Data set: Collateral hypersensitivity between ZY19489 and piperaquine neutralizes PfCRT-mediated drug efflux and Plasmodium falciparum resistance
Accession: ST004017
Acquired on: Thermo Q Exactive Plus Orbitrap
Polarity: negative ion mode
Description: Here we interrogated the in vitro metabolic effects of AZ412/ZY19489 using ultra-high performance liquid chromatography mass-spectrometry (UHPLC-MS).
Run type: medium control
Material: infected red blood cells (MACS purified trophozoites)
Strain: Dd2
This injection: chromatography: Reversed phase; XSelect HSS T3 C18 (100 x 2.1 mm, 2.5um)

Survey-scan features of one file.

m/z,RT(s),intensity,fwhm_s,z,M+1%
217.089,833,7.2e4,14,-,-
219.085,833,6.7e4,12,-,-
254.104,833,6.5e4,7,-,-
161.082,834,5.7e5,11,1,8
209.030,834,1.1e5,9,-,-
245.034,834,9.9e4,21,-,-
207.015,835,8.8e4,7,-,-
219.124,837,7.8e4,61,-,-
261.042,837,6.8e4,33,-,-
169.992,837,6.3e4,5,-,-
232.155,838,4.1e5,26,-,-
179.020,838,2.0e5,6,-,-
151.020,838,1.8e5,143,-,-
220.027,838,1.6e5,84,-,-
158.082,838,1.6e5,16,-,-
197.023,838,1.5e5,157,-,-
195.027,838,1.4e5,104,-,-
221.023,838,1.2e5,87,1,16
262.038,838,1.1e5,34,-,-
151.023,838,1.0e5,172,-,-
238.038,838,1.0e5,84,-,-
219.030,838,8.1e4,84,-,-
222.114,838,7.8e4,10,-,-
239.034,838,7.7e4,84,-,-
263.035,838,7.0e4,48,-,-
178.018,838,6.4e4,18,-,-
194.030,838,1.3e5,105,-,-
179.015,839,7.9e4,29,-,-
386.034,840,1.5e5,6,-,-
175.061,840,8.0e4,9,-,-
218.031,843,1.4e5,58,-,-
286.166,843,1.2e5,49,1,16
219.028,843,1.2e5,56,-,-
242.176,843,1.0e5,15,-,-
131.014,843,7.5e4,128,-,-
217.035,843,7.1e4,34,-,-
178.018,843,6.2e4,4,-,-
255.124,844,6.3e4,6,-,-
149.009,844,3.0e5,8,-,-
256.960,844,1.6e5,7,-,-
186.077,844,1.0e5,11,-,-
246.956,845,7.2e4,8,-,-
199.007,845,6.6e4,10,-,-
441.047,846,2.3e5,5,1,17
163.025,846,7.1e4,8,-,-
548.867,846,4.6e5,13,-,-
147.030,846,3.9e5,5,-,-
179.013,846,3.5e5,4,-,-
223.003,846,2.4e5,4,-,-
130.944,846,2.4e5,16,-,-
115.051,846,1.4e5,5,-,-
268.132,846,1.2e5,6,-,-
238.998,846,1.1e5,5,-,-
207.015,846,1.0e5,6,-,-
248.951,846,7.4e4,5,-,-
280.132,846,6.4e4,9,-,-
208.075,846,6.2e4,10,-,-
210.008,846,6.1e4,6,-,-
179.997,847,5.4e5,5,-,-
185.082,847,2.3e5,10,1,15
116.035,847,2.2e5,5,-,-
388.868,847,1.4e5,13,-,-
209.059,847,1.3e5,10,-,-
350.872,847,1.2e5,7,-,-
173.036,847,1.1e5,5,-,-
117.019,847,8.5e4,9,-,-
258.958,847,7.8e4,6,-,-
191.020,847,7.3e4,5,-,-
159.030,847,6.5e4,10,-,-
209.030,847,6.4e4,8,-,-
274.882,847,5.4e5,8,-,-
177.040,847,1.7e5,6,-,-
213.007,847,1.1e5,7,-,-
180.981,847,8.4e4,7,-,-
889.804,847,7.5e4,9,-,-
110.976,847,6.5e4,13,-,-
202.949,848,1.5e5,9,-,-
633.841,848,9.5e4,5,-,-
272.933,848,8.9e4,17,-,-
182.082,848,7.0e4,11,-,-
214.969,849,4.3e5,9,-,-
827.376,849,3.0e5,7,1,15
710.835,849,2.7e5,9,-,-
270.171,849,2.3e5,17,-,-
210.041,849,1.7e5,5,-,-
168.981,849,9.7e4,7,-,-
186.041,849,9.6e4,5,-,-
174.627,849,9.3e4,7,-,-
465.358,849,8.8e4,8,-,-
378.913,849,8.4e4,9,-,-
250.122,849,8.1e4,10,-,-
448.898,849,7.5e4,12,-,-
927.336,849,7.0e4,3,-,-
709.839,849,6.6e4,10,-,-
262.121,849,6.2e4,9,-,-
790.831,849,5.7e5,6,1,15
357.910,849,4.6e5,6,-,-
127.578,849,4.1e5,8,-,-
614.867,849,4.1e5,6,1,9
199.957,849,3.8e5,5,-,-
254.103,849,2.8e5,7,1,14
915.358,849,2.4e5,5,-,-
724.831,849,2.1e5,13,-,-
966.795,849,1.8e5,4,-,-
902.772,849,1.5e5,7,-,-
713.840,849,1.5e5,11,-,-
801.822,849,1.4e5,9,-,-
564.832,849,1.3e5,12,-,-
791.333,849,1.2e5,5,2,71
553.340,849,1.1e5,8,-,-
209.013,849,1.0e5,6,-,-
542.856,849,1.0e5,6,-,-
651.412,849,9.2e4,7,-,-
951.903,849,8.3e4,7,-,-
384.903,849,7.7e4,7,-,-
721.823,849,7.5e4,8,-,-
275.882,849,7.0e4,7,-,-
174.940,850,3.8e5,5,-,-
174.981,850,2.4e5,8,-,-
739.394,850,1.8e5,7,-,-
174.975,850,1.7e5,5,-,-
802.810,850,1.2e5,5,-,-
213.972,850,1.1e5,8,-,-
729.305,850,9.3e4,6,-,-
740.796,850,9.0e4,10,-,-
565.319,850,8.4e4,6,-,-
703.351,850,7.7e4,6,-,-
706.842,850,7.5e4,6,-,-
890.792,850,6.6e4,5,-,-
978.774,850,6.2e4,3,-,-
538.863,850,3.4e5,6,-,-
626.846,850,2.9e5,5,-,-
174.932,850,2.2e5,5,-,-
533.874,850,1.7e5,8,-,-
450.882,850,1.7e5,7,-,-
755.761,850,1.5e5,9,-,-
625.858,850,1.3e5,11,-,-
189.040,850,1.2e5,9,-,-
855.407,850,6.8e4,5,-,-
174.960,851,5.4e5,10,-,-
174.973,851,3.8e5,6,-,-
152.986,851,1.5e5,8,-,-
641.323,851,9.3e4,6,-,-
191.056,851,9.2e4,8,-,-
156.949,851,8.2e4,8,-,-
638.825,851,6.7e4,6,-,-
220.046,851,4.1e5,7,-,-
174.939,851,2.3e5,3,-,-
714.828,851,2.2e5,5,-,-
350.970,851,1.1e5,5,-,-
462.861,851,9.8e4,6,-,-
202.036,851,9.7e4,10,-,-
186.936,851,6.3e4,5,-,-
176.056,852,5.3e5,7,-,-
486.965,852,5.2e5,6,1,12
264.952,852,2.4e5,8,-,-
174.971,852,1.6e5,7,-,-
174.969,852,1.5e5,2,-,-
136.040,852,1.1e5,5,-,-
662.930,852,9.1e4,5,-,-
156.943,852,8.9e4,8,-,-
174.936,852,8.4e4,6,-,-
174.966,852,8.0e4,8,-,-
477.338,852,7.6e4,8,-,-
244.010,852,6.7e4,5,-,-
579.796,853,2.9e5,10,-,-
174.934,853,1.5e5,10,-,-
174.943,853,1.4e5,6,-,-
350.990,853,6.3e4,5,-,-
189.077,853,4.7e5,8,1,8
288.910,853,1.2e5,7,-,-
174.967,853,6.7e4,15,-,-
174.990,854,8.4e4,6,-,-
272.938,854,6.3e4,5,-,-
174.981,854,1.5e5,2,-,-
174.974,855,2.6e5,5,-,-
198.077,855,1.4e5,8,-,-
161.009,855,6.5e4,11,-,-
196.938,855,5.0e5,7,-,-
174.941,855,1.7e5,3,-,-
132.995,855,1.0e5,11,-,-
247.072,856,1.4e5,6,-,-
284.223,856,9.8e4,9,-,-
275.067,856,7.1e4,18,-,-
159.066,857,3.2e5,16,-,-
131.071,857,2.8e5,8,1,8
136.077,857,2.1e5,12,1,10
187.061,857,1.2e5,25,-,-
153.016,857,1.1e5,6,-,-
134.991,857,8.5e4,8,-,-
189.021,857,6.1e4,7,-,-
624.852,858,3.7e5,4,-,-
470.870,858,1.0e5,4,-,-
270.135,858,7.8e4,7,-,-
166.015,858,7.2e4,5,-,-
204.994,858,2.2e5,4,-,-
203.997,858,1.7e5,4,-,-
568.838,858,7.6e4,11,-,-
546.855,859,3.7e5,9,-,-
202.998,859,2.3e5,11,-,-
202.002,859,1.8e5,11,-,-
392.874,859,1.5e5,11,-,-
273.924,859,1.3e5,10,-,-
172.062,859,1.1e5,6,-,-
177.002,859,1.1e5,11,-,-
188.093,859,8.8e4,21,-,-
501.800,859,8.7e4,10,-,-
851.972,859,7.6e4,9,-,-
191.020,859,7.6e4,18,-,-
217.014,859,7.2e4,8,-,-
676.008,860,2.1e5,10,1,17
598.011,861,5.6e5,7,1,11
299.044,861,1.5e5,7,-,-
314.877,861,8.3e4,7,-,-
157.992,861,7.0e4,5,-,-
671.100,861,6.2e4,6,-,-
292.895,861,6.0e5,5,-,-
176.917,861,4.6e5,7,-,-
520.014,861,4.5e5,5,1,10
216.909,861,3.4e5,8,-,-
128.035,861,2.2e5,37,-,-
468.859,861,2.2e5,6,-,-
142.963,861,2.1e5,10,-,-
272.916,861,1.2e5,9,-,-
201.981,861,1.2e5,5,-,-
198.919,861,9.9e4,7,-,-
769.068,861,9.4e4,6,-,-
825.131,861,8.5e4,6,-,-
541.948,861,7.4e4,6,-,-
463.951,861,7.4e4,5,-,-
198.927,861,7.4e4,6,-,-
294.891,861,7.0e4,6,-,-
139.971,862,2.5e5,8,-,-
272.918,862,1.0e5,8,-,-
773.975,862,8.3e4,8,-,-
194.900,862,8.0e4,5,-,-
847.065,862,6.9e4,7,-,-
194.946,863,2.2e5,2,-,-
194.909,863,1.2e5,4,-,-
194.956,863,7.7e4,3,-,-
272.957,863,6.6e4,8,-,-
184.974,863,2.7e5,10,-,-
196.885,863,2.0e5,10,-,-
183.978,863,1.2e5,10,-,-
178.963,863,8.2e4,12,-,-
194.948,864,1.4e5,4,-,-
177.040,866,1.8e5,8,-,-
280.910,866,6.4e4,13,-,-
294.906,866,2.3e5,13,-,-
131.994,866,1.7e5,8,-,-
219.087,866,1.1e5,3,-,-
284.114,866,9.3e4,7,-,-
272.932,866,7.5e4,9,-,-
166.966,867,9.5e4,6,-,-
199.061,869,2.4e5,6,1,9
470.870,869,1.2e5,9,-,-
702.849,869,1.2e5,9,-,-
202.108,869,8.0e4,12,-,-
174.961,869,1.8e5,5,-,-
173.044,869,1.5e5,4,-,-
352.925,869,1.0e5,15,-,-
194.997,869,7.8e4,5,-,-
137.061,869,7.2e4,11,-,-
287.949,870,7.8e4,5,-,-
129.092,870,6.5e4,20,-,-
189.982,870,4.0e5,5,-,-
158.119,870,1.9e5,305,-,-
145.992,870,1.9e5,5,-,-
173.046,870,1.3e5,7,-,-
534.871,870,8.7e4,16,-,-
213.113,870,7.3e4,19,-,-
440.133,872,3.3e5,6,1,22
200.129,872,2.3e5,15,-,-
260.150,872,1.6e5,23,-,-
112.040,872,1.4e5,9,-,-
548.867,872,1.3e5,19,-,-
235.072,872,1.1e5,5,-,-
174.973,872,9.1e4,4,-,-
246.135,872,8.7e4,65,-,-
616.097,872,6.7e4,6,-,-
205.072,872,1.6e5,8,-,-
219.562,872,1.2e5,5,-,-
240.124,872,7.7e4,21,-,-
170.943,873,2.6e5,5,-,-
153.056,873,1.5e5,12,-,-
203.056,874,2.2e5,16,1,10
248.998,874,1.1e5,6,-,-
189.077,875,5.0e5,10,1,8
200.986,875,3.4e5,5,1,8
185.082,875,2.3e5,16,1,11
211.969,875,1.6e5,5,-,-
156.067,875,1.1e5,34,-,-
190.036,875,6.9e4,5,-,-
190.051,875,1.3e5,7,-,-
165.019,875,1.2e5,5,-,-
171.067,876,6.0e5,9,1,9
162.056,876,2.1e5,7,-,-
158.009,876,2.1e5,5,-,-
268.192,876,1.2e5,10,-,-
112.004,876,1.1e5,5,-,-
127.076,876,8.1e4,22,-,-
183.989,876,9.9e4,5,-,-
188.035,877,1.3e5,6,-,-
253.039,877,6.4e4,7,-,-
211.098,878,3.5e5,8,1,12
161.082,878,4.6e5,9,1,7
372.903,878,3.1e5,44,-,-
199.098,878,9.4e4,7,-,-
168.981,878,7.7e4,5,-,-
196.939,879,5.0e5,65,-,-
163.061,879,2.1e5,55,-,-
358.907,879,2.0e5,53,-,-
256.960,879,1.1e5,50,-,-
194.030,879,9.4e4,13,-,-
179.015,879,7.3e4,18,-,-
224.057,879,7.0e4,5,-,-
213.077,879,6.7e4,9,-,-
133.009,879,6.4e4,18,-,-
238.037,879,6.2e4,12,-,-
219.087,880,1.5e5,24,-,-
219.028,880,9.5e4,11,-,-
195.027,880,9.1e4,15,-,-
281.122,880,8.2e4,7,-,-
201.094,880,6.3e4,9,-,-
152.019,880,2.3e5,18,-,-
153.016,881,3.1e5,18,-,-
218.031,881,1.2e5,11,-,-
197.022,881,9.9e4,13,-,-
340.213,881,7.3e4,59,-,-
221.023,881,6.8e4,13,-,-
217.035,881,6.7e4,12,-,-
287.234,881,6.5e4,16,-,-
196.026,881,9.7e4,16,-,-
220.027,881,8.5e4,12,-,-
185.046,881,8.5e4,11,-,-
183.066,881,6.8e4,10,-,-
262.038,881,6.5e4,11,-,-
251.112,882,7.9e4,7,-,-
259.097,882,6.5e4,5,-,-
286.239,883,4.8e5,10,1,18
115.076,883,2.4e5,7,-,-
191.980,883,1.4e5,4,-,-
154.948,883,1.0e5,5,-,-
186.041,883,9.2e4,5,-,-
191.090,883,8.4e4,7,-,-
189.094,884,1.9e5,7,-,-
244.119,884,7.9e4,7,-,-
391.310,884,7.2e4,18,-,-
199.061,886,2.9e5,8,1,8
144.045,886,2.8e5,5,-,-
242.960,886,6.6e4,8,-,-
287.077,888,1.6e5,5,-,-
188.035,888,7.1e4,6,-,-
415.355,889,3.3e5,11,1,26
114.933,889,1.8e5,5,-,-
288.901,889,1.8e5,5,-,-
143.033,889,1.1e5,4,-,-
226.882,889,8.2e4,4,-,-
356.034,889,2.1e5,4,-,-
296.136,889,1.3e5,5,-,-
428.091,889,6.9e4,5,-,-
145.051,890,1.4e5,19,-,-
261.096,890,7.0e4,35,-,-
174.961,890,7.0e4,10,-,-
364.163,890,1.9e5,5,1,15
217.003,891,3.0e5,65,-,-
189.041,891,6.4e4,8,-,-
272.114,892,4.3e5,6,1,13
158.082,892,3.8e5,7,1,9
228.124,892,3.6e5,7,1,14
309.055,892,2.1e5,5,1,15
182.989,892,1.3e5,23,-,-
216.067,892,8.3e4,5,-,-
259.166,892,7.9e4,10,-,-
196.976,893,2.5e5,5,-,-
157.051,893,2.8e5,7,1,8
113.061,893,7.3e4,11,-,-
136.040,894,7.6e4,6,-,-
167.108,894,7.2e4,8,-,-
196.062,895,9.3e4,9,-,-
200.093,895,7.0e4,31,-,-
268.132,896,1.0e5,14,-,-
284.114,897,6.2e4,7,-,-
172.992,899,1.8e5,5,-,-
159.056,899,8.5e4,6,-,-
179.015,900,1.0e5,40,-,-
219.992,900,9.7e4,66,-,-
226.109,900,8.8e4,18,-,-
300.182,900,8.6e4,21,-,-
160.935,900,8.4e4,41,-,-
208.134,900,5.0e5,9,1,15
205.072,900,2.1e5,6,-,-
218.031,900,2.0e5,31,-,-
220.027,900,1.8e5,35,-,-
219.028,900,1.7e5,29,1,15
219.087,900,1.7e5,10,1,11
262.038,900,1.5e5,29,-,-
150.023,900,1.3e5,41,-,-
151.023,900,1.0e5,42,-,-
261.042,900,1.0e5,27,-,-
